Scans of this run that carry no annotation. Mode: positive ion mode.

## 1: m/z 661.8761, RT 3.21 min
[86.0985, 237] [156.0832, 156] [169.1292, 158] [183.1489, 164] [185.1673, 153] [230.1213, 221]
[245.1164, 999] [246.1119, 221] [296.1976, 153] [298.2234, 199] [436.1503, 169] [469.2226, 145]
[469.2490, 150] [496.3219, 175] [519.3226, 175] [532.6877, 147] [583.3405, 237] [658.2944, 175]

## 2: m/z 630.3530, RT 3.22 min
[86.0999, 24] [110.0707, 28] [127.0862, 22] [187.1087, 192] [215.1049, 60] [216.1053, 21]
[229.1554, 999] [230.1580, 74] [251.1470, 20] [319.2189, 26] [342.2426, 24] [344.1450, 26]
[458.1935, 29] [461.2493, 24] [543.2787, 25] [571.2786, 33] [572.2906, 38] [607.3221, 36]

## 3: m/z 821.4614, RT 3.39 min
[102.0554, 108] [200.1399, 215] [227.1006, 92] [228.1393, 233] [263.1383, 223] [311.0764, 93]
[355.0522, 128] [360.1924, 999] [361.1962, 276] [413.4730, 81] [576.2891, 81] [641.4048, 93]
[682.6451, 79] [707.3896, 530] [707.8909, 648] [708.3936, 355] [708.8864, 102] [784.0990, 82]

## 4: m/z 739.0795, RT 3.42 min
[86.0968, 222] [187.1500, 165] [215.1431, 144] [229.1569, 818] [243.1111, 195] [245.1131, 999]
[246.1154, 145] [314.1848, 142] [427.2643, 128] [437.7586, 130] [455.2539, 138] [513.3181, 126]
[568.3016, 130] [583.3172, 380] [622.0335, 128] [637.8476, 128] [677.6445, 163] [716.0957, 128]

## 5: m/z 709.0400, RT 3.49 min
[86.0986, 192] [120.0808, 109] [155.1199, 121] [183.1512, 117] [200.1397, 999] [201.1429, 142]
[228.1389, 220] [229.1563, 238] [230.1153, 89] [325.1901, 167] [412.2469, 97] [594.3419, 83]
[600.6534, 85] [633.0011, 252] [633.3343, 213] [633.6713, 186] [634.6708, 90] [635.6741, 107]

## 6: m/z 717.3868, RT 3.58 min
[86.0985, 65] [169.1343, 224] [245.1137, 999] [246.1147, 73] [292.1285, 100] [310.1406, 158]
[381.2121, 188] [409.2087, 489] [410.2076, 120] [455.2650, 124] [480.2787, 85] [508.2749, 411]
[509.2748, 70] [583.3262, 440] [584.3304, 168] [607.3464, 218] [608.3544, 95] [682.3845, 94]

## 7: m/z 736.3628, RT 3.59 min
[171.1196, 92] [356.7834, 86] [409.2264, 168] [443.2220, 88] [462.9118, 131] [480.7484, 86]
[509.2828, 116] [544.9468, 88] [550.2794, 90] [592.3433, 92] [595.0979, 109] [595.3129, 84]
[610.3269, 90] [672.6458, 116] [714.3688, 105] [714.8542, 95] [717.8614, 157] [736.3611, 999]

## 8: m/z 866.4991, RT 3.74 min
[84.0442, 199] [86.0982, 188] [129.1077, 236] [136.0795, 181] [183.1530, 167] [195.1179, 197]
[200.1407, 227] [301.1258, 153] [342.1768, 234] [360.1945, 515] [398.2163, 148] [473.2724, 999]
[474.2812, 413] [505.2801, 253] [556.2608, 151] [618.3593, 183] [756.3095, 148] [791.3912, 165]

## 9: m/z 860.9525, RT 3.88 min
[86.0956, 329] [136.0790, 329] [169.1360, 347] [207.0815, 237] [268.2029, 173] [310.1553, 214]
[381.2122, 325] [409.2080, 999] [410.2170, 422] [473.2786, 169] [480.2809, 210] [508.2841, 639]
[509.2848, 197] [510.2790, 163] [583.3301, 197] [584.3299, 178] [607.3516, 471] [609.3476, 169]

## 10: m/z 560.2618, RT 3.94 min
[130.0632, 9] [164.1063, 9] [263.8962, 10] [308.9514, 13] [338.2561, 15] [346.1450, 13]
[399.9725, 12] [460.0885, 9] [462.4662, 12] [503.2458, 9] [506.2235, 17] [524.2356, 16]
[533.2484, 12] [554.2570, 13] [556.2523, 12] [557.2452, 15] [558.2435, 14] [560.2627, 999]

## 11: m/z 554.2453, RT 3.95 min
[247.1430, 11] [299.1445, 12] [303.0909, 11] [319.2482, 11] [395.2516, 12] [405.1951, 11]
[417.1964, 11] [439.2505, 10] [467.6777, 12] [499.3094, 29] [507.1765, 12] [518.2150, 11]
[519.2106, 16] [520.2709, 12] [536.2303, 110] [537.2413, 32] [552.3066, 11] [554.2453, 999]

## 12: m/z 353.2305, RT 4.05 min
[86.0971, 90] [129.1025, 148] [139.0874, 76] [145.1055, 87] [151.1127, 98] [152.1462, 77]
[155.0103, 90] [167.9934, 88] [179.0664, 76] [197.1373, 97] [199.1421, 88] [206.0476, 74]
[259.1650, 103] [271.0968, 108] [297.1750, 74] [309.1724, 69] [325.1391, 71] [353.2281, 999]

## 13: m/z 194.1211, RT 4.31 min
[84.0455, 66] [84.9590, 47] [107.0505, 633] [135.0450, 999] [136.0462, 164] [150.8990, 59]
[152.9548, 45] [170.9090, 67] [188.9286, 70] [194.1176, 38]

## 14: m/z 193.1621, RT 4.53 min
[79.0540, 67] [84.9617, 51] [85.9450, 91] [89.9069, 80] [99.1003, 89] [107.0495, 952]
[110.9114, 62] [122.0692, 82] [133.9124, 120] [135.0442, 999] [136.0446, 100] [137.0979, 95]
[141.0230, 78] [148.0734, 82] [164.9896, 102] [170.9649, 146] [172.9163, 84] [178.1363, 131]

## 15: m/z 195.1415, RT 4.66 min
[76.9272, 57] [90.9038, 53] [99.0629, 71] [107.0506, 330] [108.0550, 97] [124.0679, 66]
[135.0195, 78] [135.0450, 999] [136.0487, 209] [138.1080, 60] [148.9564, 81] [154.9439, 40]
[169.1323, 65] [170.9641, 42] [172.8566, 60] [182.9076, 84] [183.8936, 63] [186.9305, 79]

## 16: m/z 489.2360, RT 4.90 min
[80.9476, 98] [143.0857, 100] [179.0376, 127] [224.1218, 101] [402.7057, 98] [411.1971, 87]
[411.2303, 107] [429.2501, 107] [431.2775, 999] [432.2936, 95] [433.2344, 101] [447.2427, 547]
[448.2533, 93] [453.2521, 440] [454.2540, 100] [465.2514, 517] [466.2587, 175] [483.2752, 210]

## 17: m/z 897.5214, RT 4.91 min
[80.9478, 29] [355.2601, 41] [373.2668, 32] [431.2776, 72] [432.2753, 53] [453.2573, 146]
[454.2593, 65] [455.2584, 24] [471.2744, 31] [489.2346, 999] [490.2384, 137] [491.2369, 346]
[492.2330, 98] [663.3810, 27] [704.3213, 25] [855.5273, 33] [856.5436, 38] [861.5591, 46]

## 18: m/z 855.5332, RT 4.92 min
[316.1790, 84] [325.8951, 79] [355.2723, 109] [397.2752, 107] [407.2154, 90] [431.2745, 217]
[447.2439, 419] [448.2463, 156] [453.2585, 217] [454.2556, 95] [465.2535, 631] [466.2509, 269]
[483.2714, 198] [484.2732, 100] [645.0156, 84] [651.8857, 109] [802.3159, 81] [855.5278, 999]

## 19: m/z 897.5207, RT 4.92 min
[158.9676, 38] [226.9541, 41] [355.2607, 50] [431.2749, 70] [432.2803, 67] [453.2607, 65]
[454.2556, 32] [465.2429, 41] [483.2575, 42] [489.2346, 999] [490.2373, 406] [491.2335, 499]
[492.2380, 97] [797.2130, 31] [836.3392, 32] [856.5336, 32] [895.9868, 32] [897.5086, 46]

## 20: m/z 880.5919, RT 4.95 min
[174.9424, 126] [231.1628, 118] [257.1097, 115] [394.2155, 126] [411.2617, 118] [437.2431, 178]
[472.3051, 999] [473.3072, 406] [474.2945, 118] [509.2980, 126] [565.9592, 123] [618.2087, 147]
[644.0179, 118] [692.5065, 118] [737.3434, 136] [751.6440, 197] [807.4289, 142] [861.2516, 131]

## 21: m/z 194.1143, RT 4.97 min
[82.9809, 38] [89.0384, 79] [107.0496, 419] [135.0448, 999] [136.0464, 169] [136.9350, 72]
[180.9090, 47] [182.9127, 68] [194.1163, 88]

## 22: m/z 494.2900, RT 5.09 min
[80.9464, 120] [90.9775, 81] [175.0053, 111] [220.9388, 115] [226.0461, 146] [235.9026, 94]
[241.9323, 120] [283.1535, 87] [283.8766, 83] [347.1057, 122] [348.2074, 91] [359.9096, 104]
[378.8748, 85] [419.9957, 96] [447.2631, 96] [458.0212, 100] [465.2427, 133] [494.2928, 999]

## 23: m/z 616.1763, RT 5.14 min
[90.9776, 230] [110.0942, 235] [113.9647, 350] [158.9630, 220] [222.0873, 209] [226.9516, 345]
[293.8785, 293] [371.9712, 251] [409.1225, 272] [413.9891, 251] [419.8347, 225] [466.8928, 214]
[540.0190, 298] [557.1642, 999] [558.0192, 256] [558.1674, 303] [573.1024, 209] [616.1854, 492]

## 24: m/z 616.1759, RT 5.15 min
[82.0703, 182] [83.0685, 207] [182.9099, 175] [220.9520, 179] [267.1134, 172] [278.9035, 168]
[440.1995, 172] [457.9788, 245] [476.0026, 301] [477.9821, 224] [540.0029, 358] [542.1499, 179]
[552.6804, 182] [557.1708, 277] [558.0237, 438] [601.1785, 182] [614.0416, 175] [616.1808, 999]

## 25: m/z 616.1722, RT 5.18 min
[86.0960, 103] [165.9832, 136] [206.9286, 133] [259.2394, 110] [268.9354, 96] [277.8323, 119]
[343.0432, 101] [453.8443, 101] [475.9976, 159] [492.2870, 89] [519.9988, 98] [526.1733, 105]
[557.1591, 744] [558.1861, 187] [559.2009, 117] [563.8374, 96] [614.1781, 309] [616.1701, 999]

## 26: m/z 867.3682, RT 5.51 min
[83.0811, 25] [90.9766, 44] [200.9501, 27] [303.1577, 27] [311.0635, 26] [429.2440, 40]
[437.1891, 45] [438.2004, 53] [452.1910, 26] [453.1035, 44] [453.1696, 999] [454.1742, 257]
[455.1641, 152] [456.1622, 83] [532.8107, 27] [592.3218, 26] [633.4048, 28] [863.8521, 33]

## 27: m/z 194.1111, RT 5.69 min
[79.0556, 63] [83.9441, 68] [84.9607, 132] [95.0490, 71] [101.9511, 53] [106.0676, 57]
[107.0496, 999] [108.0531, 119] [121.0760, 78] [133.0762, 83] [135.0454, 855] [136.0451, 53]
[137.0503, 47] [137.9357, 54] [152.1289, 89] [153.1416, 81] [180.9050, 54] [192.1760, 78]

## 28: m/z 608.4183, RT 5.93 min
[161.1341, 31] [195.1416, 35] [243.2097, 28] [321.2581, 30] [339.2714, 38] [357.2794, 999]
[358.2837, 212] [359.2842, 86] [394.2635, 36] [412.2731, 65] [421.2763, 32] [421.7832, 26]
[431.2465, 102] [432.2528, 30] [449.2571, 251] [450.2594, 65] [467.2716, 120] [468.2713, 38]

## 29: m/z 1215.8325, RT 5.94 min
[431.2594, 61] [432.2621, 21] [437.2654, 129] [438.2719, 38] [467.2721, 10] [627.3948, 11]
[627.8965, 15] [823.5384, 999] [824.5439, 475] [825.5442, 154] [826.5415, 30] [827.5292, 29]
[828.5282, 11] [829.5572, 314] [830.5552, 55]

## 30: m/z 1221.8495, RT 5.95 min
[357.2780, 28] [415.2748, 23] [435.2461, 25] [437.2666, 639] [438.2701, 110] [439.2751, 116]
[440.2882, 25] [455.2715, 19] [812.5514, 19] [823.5364, 57] [824.5421, 137] [825.5436, 169]
[826.5481, 26] [827.5325, 50] [828.5317, 25] [829.5558, 999] [830.5593, 420] [831.5577, 143]

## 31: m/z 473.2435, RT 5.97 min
[80.9470, 505] [82.9461, 104] [147.1149, 108] [227.9266, 88] [251.0499, 104] [261.1874, 106]
[367.1832, 99] [413.2374, 291] [415.2831, 999] [416.2843, 196] [431.2527, 216] [432.2472, 174]
[433.2861, 152] [434.2852, 104] [437.2590, 494] [438.2699, 441] [449.2621, 452] [467.2703, 258]

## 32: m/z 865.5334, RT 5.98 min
[80.9484, 90] [82.9448, 80] [203.0664, 40] [263.2391, 48] [337.2709, 57] [397.2709, 44]
[399.1158, 62] [433.3199, 47] [437.2608, 235] [470.2981, 52] [473.2401, 999] [474.2466, 446]
[475.2458, 456] [476.2458, 64] [477.2386, 54] [535.7618, 45] [823.1967, 51] [862.3721, 47]

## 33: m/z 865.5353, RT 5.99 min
[80.9473, 69] [200.9551, 68] [215.1788, 42] [226.9521, 90] [395.2255, 50] [421.1902, 45]
[437.2647, 293] [473.2365, 999] [475.2407, 512] [476.2365, 101] [506.2528, 48] [611.2234, 43]
[631.6265, 47] [707.7089, 50] [746.4484, 46] [830.2612, 45] [839.7069, 69] [852.5086, 43]

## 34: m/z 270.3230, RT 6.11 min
[103.0537, 639] [135.0026, 399] [147.1165, 946] [166.8670, 480] [184.2085, 546] [186.2192, 999]
[187.2235, 399]

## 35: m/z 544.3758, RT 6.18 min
[105.1116, 105] [127.9646, 103] [135.0040, 101] [142.0276, 999] [191.1431, 92] [200.9541, 86]
[226.0134, 139] [245.1252, 107] [264.2657, 75] [272.9529, 86] [285.1147, 75] [298.3171, 86]
[337.0814, 113] [339.1940, 88] [348.8082, 90] [437.2558, 81] [453.2309, 73] [484.2459, 116]

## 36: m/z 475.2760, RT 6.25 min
[118.0232, 90] [120.0039, 297] [128.9525, 119] [129.9902, 104] [140.0694, 199] [177.0289, 95]
[187.0441, 85] [200.9501, 142] [219.0369, 318] [220.0383, 242] [244.8710, 107] [250.1754, 104]
[264.2720, 107] [362.2167, 114] [433.2396, 112] [445.2651, 999] [446.2688, 259] [475.2768, 650]

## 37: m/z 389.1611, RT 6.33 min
[90.9736, 70] [91.0527, 205] [92.0578, 75] [109.1008, 78] [165.0698, 84] [211.0262, 381]
[213.0171, 70] [229.0377, 456] [235.0656, 89] [238.0728, 88] [247.0431, 999] [248.0440, 132]
[249.0435, 164] [287.0565, 408] [305.0642, 182] [307.0650, 135] [323.0771, 258] [324.0865, 88]

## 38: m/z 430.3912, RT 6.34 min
[90.9774, 112] [145.0619, 27] [155.1032, 21] [158.9306, 21] [158.9611, 36] [167.0866, 23]
[167.1456, 20] [184.8872, 42] [226.9472, 39] [263.1143, 26] [270.0019, 28] [311.2077, 31]
[311.2947, 999] [312.2948, 224] [313.2960, 24] [319.1096, 20] [410.3355, 44] [430.3934, 63]

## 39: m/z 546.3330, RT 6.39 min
[120.9660, 710] [164.0084, 999] [212.1476, 78] [221.9188, 72] [241.1968, 110] [256.1529, 88]
[264.2631, 67] [285.1535, 69] [302.8529, 62] [343.2268, 104] [376.2437, 74] [390.2293, 66]
[405.3210, 107] [406.4713, 66] [423.3242, 72] [432.1931, 80] [504.3352, 77] [546.3341, 109]

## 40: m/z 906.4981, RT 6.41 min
[90.9785, 36] [122.0605, 175] [154.0264, 27] [158.0839, 37] [200.9556, 30] [206.2061, 33]
[216.9211, 28] [220.0381, 999] [221.0421, 49] [226.9559, 39] [238.0492, 119] [256.0598, 93]
[274.0690, 232] [275.0691, 31] [369.3619, 97] [370.3488, 29] [406.1175, 54] [538.1470, 178]

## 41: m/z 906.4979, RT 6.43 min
[122.0597, 132] [142.0296, 26] [158.0816, 28] [200.9559, 44] [215.1815, 26] [220.0373, 999]
[221.0413, 105] [226.9512, 66] [238.0484, 112] [256.0605, 94] [257.0643, 61] [274.0690, 179]
[275.0666, 25] [369.3529, 58] [406.1107, 31] [520.1335, 38] [521.1436, 26] [538.1570, 59]

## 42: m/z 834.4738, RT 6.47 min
[86.0954, 54] [124.9992, 52] [146.9836, 69] [184.0302, 52] [184.0753, 999] [185.0776, 79]
[186.0749, 56] [220.0381, 972] [221.0430, 149] [222.0428, 79] [226.9489, 59] [250.0456, 166]
[268.0602, 279] [286.0701, 191] [369.3556, 69] [377.2501, 104] [430.1113, 171] [448.1253, 73]

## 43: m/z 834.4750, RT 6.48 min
[122.0599, 60] [142.0257, 122] [152.0689, 67] [184.0745, 698] [185.0788, 103] [200.9510, 46]
[220.0377, 999] [221.0449, 52] [226.9521, 135] [250.0481, 296] [268.0566, 245] [286.0682, 154]
[287.0716, 58] [304.0840, 67] [369.3557, 79] [430.1125, 210] [448.1195, 180] [466.1316, 160]

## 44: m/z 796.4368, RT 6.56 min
[146.9904, 49] [164.0081, 102] [168.0668, 47] [184.0713, 148] [204.0880, 46] [206.0196, 269]
[242.0173, 123] [245.0592, 80] [260.0300, 335] [264.2686, 49] [320.8635, 50] [330.1176, 199]
[410.0772, 145] [411.0925, 47] [428.0946, 999] [429.1013, 80] [666.4833, 54] [796.4410, 181]

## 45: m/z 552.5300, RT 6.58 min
[95.0834, 100] [115.9647, 47] [198.0909, 61] [250.1890, 61] [252.2647, 201] [253.2708, 100]
[264.1765, 46] [264.2687, 999] [265.2767, 183] [266.2842, 98] [267.2888, 47] [278.2879, 129]
[279.2849, 81] [282.2744, 243] [297.2955, 49] [346.7934, 46] [436.0506, 52] [550.6259, 112]

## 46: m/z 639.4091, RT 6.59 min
[95.0480, 86] [126.0621, 75] [127.0350, 63] [174.9572, 64] [175.1340, 60] [200.9490, 75]
[220.2088, 53] [264.2671, 53] [269.1187, 72] [317.2062, 73] [323.1868, 73] [334.8835, 67]
[363.8451, 69] [535.5411, 54] [552.5239, 67] [574.5079, 77] [623.3288, 79] [639.4060, 999]

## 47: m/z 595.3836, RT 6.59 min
[97.1004, 63] [121.0622, 67] [174.9525, 60] [184.8896, 168] [186.0896, 56] [199.0932, 69]
[200.9549, 164] [213.0566, 146] [238.9566, 55] [252.8779, 93] [277.2182, 59] [311.2904, 86]
[340.3533, 60] [346.7948, 74] [366.3126, 56] [472.3184, 72] [501.1485, 63] [595.3828, 999]

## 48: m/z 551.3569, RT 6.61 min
[97.1025, 28] [120.9594, 25] [162.9079, 28] [184.0760, 28] [184.8841, 39] [252.2715, 135]
[264.2694, 999] [265.2748, 139] [271.2778, 25] [282.2820, 180] [283.2825, 80] [296.2897, 26]
[345.1811, 38] [534.5214, 70] [535.5320, 36] [548.1326, 30] [548.4084, 34] [551.3569, 331]

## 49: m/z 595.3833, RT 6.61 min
[120.0815, 149] [158.9623, 205] [184.8853, 125] [185.8944, 117] [278.1197, 168] [320.8716, 170]
[345.7878, 107] [357.8343, 123] [370.1708, 115] [388.2463, 125] [423.2233, 107] [448.4229, 107]
[504.5135, 107] [510.9941, 109] [558.2592, 101] [587.2087, 123] [593.3576, 141] [595.3832, 999]

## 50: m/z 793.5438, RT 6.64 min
[86.0964, 205] [87.1009, 178] [184.0730, 148] [226.9617, 145] [456.8437, 156] [525.8459, 148]
[542.4957, 717] [542.7780, 150] [543.4905, 482] [570.5564, 181] [666.4824, 999] [667.4890, 553]
[722.4649, 276] [725.5610, 791] [726.5622, 602] [789.5746, 293] [790.5681, 252] [790.8809, 222]

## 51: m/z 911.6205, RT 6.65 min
[85.1016, 380] [97.0668, 999] [200.9501, 875] [226.9517, 654] [227.9594, 389] [294.9417, 389]
[351.0604, 389] [352.9039, 380] [405.7509, 380] [445.2411, 477] [556.2129, 424] [574.5203, 760]
[575.5159, 424] [638.6673, 398] [709.1373, 451] [778.9634, 389] [821.4828, 495] [851.6548, 451]

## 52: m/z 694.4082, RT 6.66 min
[120.9676, 87] [158.9639, 128] [164.0087, 104] [184.0761, 408] [206.0165, 268] [219.0364, 70]
[226.9545, 140] [228.0841, 163] [290.0408, 378] [326.0611, 999] [328.0636, 68] [415.2169, 74]
[550.5078, 110] [551.5138, 78] [552.5388, 390] [553.5305, 116] [692.6007, 90] [694.4111, 152]

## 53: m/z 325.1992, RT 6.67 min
[97.1027, 41] [116.9728, 63] [186.9106, 78] [191.0410, 69] [214.1589, 53] [257.1746, 58]
[269.1352, 185] [270.1451, 55] [283.1644, 61] [286.3017, 38] [323.1577, 73] [325.1965, 999]

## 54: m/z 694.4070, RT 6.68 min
[120.9691, 60] [124.9870, 36] [164.0122, 99] [184.0724, 128] [185.0791, 46] [206.0180, 190]
[218.9234, 73] [226.9477, 93] [228.0861, 127] [290.0391, 468] [308.0478, 79] [326.0615, 999]
[327.0655, 207] [550.5167, 62] [551.5126, 62] [552.5327, 156] [674.5064, 38] [694.4081, 130]

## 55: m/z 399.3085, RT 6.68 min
[79.0565, 55] [104.1054, 57] [128.9546, 71] [142.1175, 52] [181.9268, 42] [184.0757, 103]
[200.1232, 52] [236.0564, 41] [264.2627, 51] [266.8653, 47] [277.0776, 55] [343.2325, 68]
[396.4561, 42] [397.3650, 75] [397.3960, 51] [399.3053, 999]

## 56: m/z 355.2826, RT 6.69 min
[85.0128, 65] [86.1007, 74] [96.9941, 69] [97.0476, 77] [99.0259, 71] [121.1001, 66]
[125.0024, 176] [133.0690, 241] [135.1231, 77] [147.0815, 104] [161.1313, 102] [184.0693, 178]
[216.8812, 65] [225.1592, 63] [264.2685, 449] [265.2744, 273] [339.3528, 84] [355.2805, 999]

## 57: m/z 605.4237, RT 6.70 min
[90.9762, 101] [99.0814, 107] [109.0979, 93] [128.9543, 135] [155.1097, 101] [158.9650, 135]
[184.0757, 82] [200.9518, 999] [226.9493, 116] [264.2733, 82] [277.0773, 80] [309.0948, 78]
[336.9232, 135] [346.7706, 101] [393.2246, 84] [426.8188, 91] [504.9349, 120] [605.4175, 533]

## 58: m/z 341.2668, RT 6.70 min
[86.1009, 78] [88.0777, 62] [95.0881, 69] [110.0960, 61] [111.1213, 67] [114.0838, 65]
[114.1261, 72] [124.9998, 178] [125.1137, 61] [140.0175, 70] [184.0725, 121] [197.9876, 64]
[249.1193, 64] [262.2511, 61] [264.2697, 96] [265.2726, 76] [303.3321, 64] [341.2666, 999]

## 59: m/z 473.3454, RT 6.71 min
[107.0893, 94] [184.8641, 54] [185.8872, 57] [198.9992, 62] [200.9523, 117] [235.9572, 58]
[296.1927, 62] [301.2139, 53] [343.2224, 32] [373.1670, 74] [394.3544, 55] [419.2647, 51]
[431.2775, 42] [457.3042, 53] [470.4755, 30] [471.3118, 57] [473.3446, 999]

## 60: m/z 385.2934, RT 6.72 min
[90.9764, 81] [184.8898, 55] [205.1181, 71] [208.9337, 55] [252.8738, 79] [267.1860, 77]
[316.1946, 70] [345.2013, 87] [377.0316, 38] [381.0450, 55] [382.4434, 62] [383.1736, 94]
[383.2005, 120] [383.2767, 92] [385.2953, 999]

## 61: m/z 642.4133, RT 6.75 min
[122.0607, 191] [124.0203, 44] [140.0733, 103] [147.1175, 133] [154.0302, 64] [161.1351, 75]
[176.0923, 103] [189.1644, 63] [208.0393, 63] [220.0374, 999] [221.0405, 179] [238.0488, 120]
[243.2110, 44] [256.0593, 138] [257.2265, 61] [274.0698, 167] [369.3517, 163] [370.3577, 120]

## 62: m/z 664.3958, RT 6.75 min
[147.1014, 64] [164.0088, 181] [198.0753, 137] [200.9515, 111] [206.0189, 224] [226.9557, 78]
[252.8764, 117] [260.0307, 162] [264.2681, 64] [265.2780, 86] [295.7121, 73] [296.0560, 999]
[297.0688, 67] [312.3006, 65] [522.5331, 70] [524.4819, 82] [660.6509, 73] [662.6355, 64]

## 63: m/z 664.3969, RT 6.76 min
[138.0555, 50] [140.0684, 60] [158.9651, 74] [164.0082, 96] [198.0707, 120] [206.0187, 174]
[260.0313, 411] [264.2658, 76] [265.2734, 63] [278.0403, 100] [283.2850, 48] [296.0507, 999]
[297.0551, 57] [523.4724, 53] [661.6357, 50] [662.5385, 64] [662.5919, 60] [664.3897, 106]

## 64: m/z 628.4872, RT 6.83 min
[90.9772, 160] [140.9661, 80] [158.9637, 150] [187.0800, 96] [189.1616, 92] [222.0590, 77]
[226.9511, 136] [232.1057, 73] [264.2657, 77] [266.2839, 75] [320.2142, 73] [334.2971, 84]
[344.7857, 71] [439.3109, 80] [560.4031, 80] [560.4965, 999] [561.5085, 510] [625.3210, 117]

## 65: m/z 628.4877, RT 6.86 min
[90.9765, 72] [133.0882, 61] [148.9362, 59] [200.9509, 55] [218.9198, 100] [219.1208, 58]
[226.9550, 187] [264.2677, 95] [285.3090, 59] [286.0164, 67] [304.1975, 55] [311.2995, 54]
[367.0844, 54] [421.3179, 54] [560.5027, 999] [561.5065, 376] [568.5827, 71] [626.6552, 77]

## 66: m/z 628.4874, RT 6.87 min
[142.0322, 100] [147.0484, 54] [158.9649, 80] [240.0760, 56] [244.1622, 57] [264.2716, 126]
[269.3035, 62] [287.2001, 105] [289.1373, 57] [354.8900, 79] [356.1510, 62] [560.5057, 999]
[561.5056, 504] [561.8989, 82] [562.5082, 119] [584.1930, 82] [625.2371, 120] [626.2307, 135]

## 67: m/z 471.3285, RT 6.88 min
[90.9753, 101] [128.9526, 105] [135.0115, 92] [151.0252, 112] [161.0778, 81] [181.0964, 134]
[199.0487, 85] [200.9552, 864] [212.2389, 92] [240.2325, 235] [264.1477, 81] [279.1306, 105]
[287.2095, 90] [383.3014, 92] [416.2249, 94] [425.3201, 85] [469.3128, 83] [471.3326, 999]

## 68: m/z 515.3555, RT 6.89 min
[81.0344, 101] [90.9790, 166] [128.9542, 152] [144.1036, 93] [150.0888, 81] [177.1806, 97]
[184.8866, 91] [222.1446, 77] [233.1551, 105] [256.2671, 473] [264.2708, 214] [283.2691, 374]
[312.9736, 75] [332.9138, 113] [512.4010, 77] [512.4944, 214] [513.5051, 172] [515.3584, 999]

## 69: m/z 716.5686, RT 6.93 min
[135.1227, 47] [174.9524, 122] [184.0740, 976] [185.0770, 68] [252.2724, 127] [264.2687, 999]
[265.2705, 217] [282.2786, 108] [310.9298, 57] [506.4871, 73] [518.4929, 243] [519.4940, 53]
[536.5035, 123] [537.4980, 54] [575.5064, 227] [576.5010, 85] [579.5341, 58] [698.5540, 95]

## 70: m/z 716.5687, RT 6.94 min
[125.0016, 92] [184.0738, 775] [185.0794, 35] [252.2673, 156] [264.2701, 999] [265.2747, 169]
[266.2772, 44] [272.2627, 35] [282.2817, 129] [506.4886, 59] [518.4969, 171] [519.4960, 75]
[536.5026, 97] [537.5281, 35] [575.5082, 155] [576.5073, 70] [577.5198, 46] [698.5598, 44]

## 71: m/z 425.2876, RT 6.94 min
[113.0961, 117] [115.0576, 134] [184.0741, 112] [184.8882, 70] [197.1200, 153] [215.1150, 100]
[226.9525, 124] [286.8338, 70] [301.1448, 102] [315.1136, 260] [316.1211, 73] [355.2497, 105]
[363.1769, 73] [367.1918, 107] [371.2185, 122] [422.2191, 83] [423.3454, 105] [425.2867, 999]

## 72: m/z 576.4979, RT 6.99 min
[90.9746, 63] [144.0673, 64] [177.0161, 58] [177.0492, 56] [241.2406, 68] [307.8771, 77]
[330.8620, 81] [353.1967, 68] [367.2858, 60] [383.3180, 64] [437.2629, 82] [509.2420, 74]
[512.5399, 82] [559.5103, 71] [569.5471, 82] [573.3895, 150] [574.5488, 156] [576.4958, 999]

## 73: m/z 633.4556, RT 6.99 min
[90.9772, 208] [158.9639, 462] [160.9703, 36] [184.0704, 48] [200.9491, 40] [226.9512, 999]
[227.9528, 116] [252.2668, 53] [282.2828, 62] [298.2904, 45] [362.9224, 57] [376.2841, 48]
[430.9165, 52] [631.0427, 38] [631.4370, 57] [631.5775, 97] [631.7292, 49] [633.4598, 477]

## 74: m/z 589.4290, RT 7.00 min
[182.9068, 69] [184.8850, 152] [190.9343, 63] [200.9534, 80] [202.9028, 89] [226.9563, 69]
[252.8773, 344] [264.2674, 117] [320.8712, 128] [327.3802, 74] [378.2585, 74] [383.0743, 75]
[384.9763, 65] [453.2582, 80] [558.8473, 68] [569.5882, 81] [587.5488, 243] [589.4248, 999]

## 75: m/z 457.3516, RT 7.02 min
[80.9499, 31] [116.0848, 36] [184.8860, 133] [252.8803, 33] [253.8787, 31] [254.8994, 30]
[284.2994, 49] [298.3104, 36] [312.2648, 33] [312.3224, 36] [335.2199, 35] [337.2647, 46]
[340.1923, 40] [369.1828, 35] [440.3980, 32] [455.2709, 31] [455.3266, 32] [457.3498, 999]

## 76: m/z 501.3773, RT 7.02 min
[90.9773, 845] [105.0686, 35] [158.9644, 999] [184.8913, 94] [226.8759, 35] [226.9518, 482]
[240.2356, 66] [248.2495, 35] [252.8827, 55] [264.2781, 43] [271.8932, 43] [272.1245, 39]
[344.1799, 36] [386.2744, 43] [459.3184, 44] [498.4257, 38] [499.2911, 44] [501.3765, 476]

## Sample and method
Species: Prevotella oralis
Acquired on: maXis
Preparation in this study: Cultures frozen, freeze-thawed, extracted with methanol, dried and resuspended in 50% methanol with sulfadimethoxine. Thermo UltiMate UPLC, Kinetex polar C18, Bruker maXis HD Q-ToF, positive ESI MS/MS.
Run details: material: bacterial culture; time: 72 h anaerobic incubation; extract: methanol; method: polar C18 reverse phase, positive ESI, maXis Q-ToF; medium: fecal culture medium with bile salts; strain: Prevotella oralis HGA0225
Data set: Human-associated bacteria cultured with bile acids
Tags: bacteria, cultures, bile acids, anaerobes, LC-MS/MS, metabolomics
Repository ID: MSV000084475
